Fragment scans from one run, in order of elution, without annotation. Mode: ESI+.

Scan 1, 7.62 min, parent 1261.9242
mass|Relative
120.080|526
129.103|999
136.074|697
183.148|607
204.134|368
217.063|361
315.129|439
326.170|445
454.225|617
741.323|406

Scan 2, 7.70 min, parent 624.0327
mass|Relative
331.952|24
393.969|29
455.987|24
475.990|28
477.989|42
540.005|115
558.016|35
622.029|999
624.033|21

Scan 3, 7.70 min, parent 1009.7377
mass|Relative
120.081|999
129.102|557
136.076|879
242.148|229
244.091|278
284.196|233
315.128|247
326.168|420
346.174|240
794.398|240

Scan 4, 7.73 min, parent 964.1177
mass|Relative
101.072|452
110.071|801
120.081|997
129.102|999
136.076|923
159.093|691
204.086|409
216.098|493
226.115|409
415.230|425

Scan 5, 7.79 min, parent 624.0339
mass|Relative
393.970|30
455.986|25
475.991|32
477.987|53
540.005|110
558.015|33
622.029|999
624.033|23

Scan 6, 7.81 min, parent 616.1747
mass|Relative
437.192|49
498.145|37
555.166|55
557.160|546
557.284|30
558.165|254
559.163|41
598.171|35
614.175|92
616.174|999

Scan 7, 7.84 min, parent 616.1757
mass|Relative
169.955|21
475.999|21
540.006|23
556.175|27
557.162|415
558.165|138
559.172|40
601.138|26
614.174|72
616.174|999

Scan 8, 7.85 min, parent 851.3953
mass|Relative
110.071|134
120.081|133
121.084|61
129.103|174
136.075|112
159.091|60
213.092|57
437.193|999
438.195|314
439.203|55

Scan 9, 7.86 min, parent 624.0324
mass|Relative
393.969|36
413.975|27
415.971|22
455.988|24
475.992|33
477.988|57
540.006|133
558.015|46
622.029|999
624.031|25

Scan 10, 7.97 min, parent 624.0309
mass|Relative
393.970|27
415.971|20
455.987|25
475.992|33
477.988|50
540.006|100
558.017|36
622.029|999
624.033|20

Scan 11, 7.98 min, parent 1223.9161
mass|Relative
120.080|554
126.054|317
129.102|563
141.101|286
159.091|333
169.095|296
204.087|375
288.157|999
289.152|338
440.207|394

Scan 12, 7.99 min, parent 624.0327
mass|Relative
331.953|20
393.970|33
415.972|23
455.986|26
475.994|31
477.988|53
540.005|121
558.016|41
622.029|999

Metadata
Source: Homo sapiens
MS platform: maXis
Preparation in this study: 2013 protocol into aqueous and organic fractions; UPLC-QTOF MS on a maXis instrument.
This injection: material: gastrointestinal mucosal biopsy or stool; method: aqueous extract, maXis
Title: Human dataset
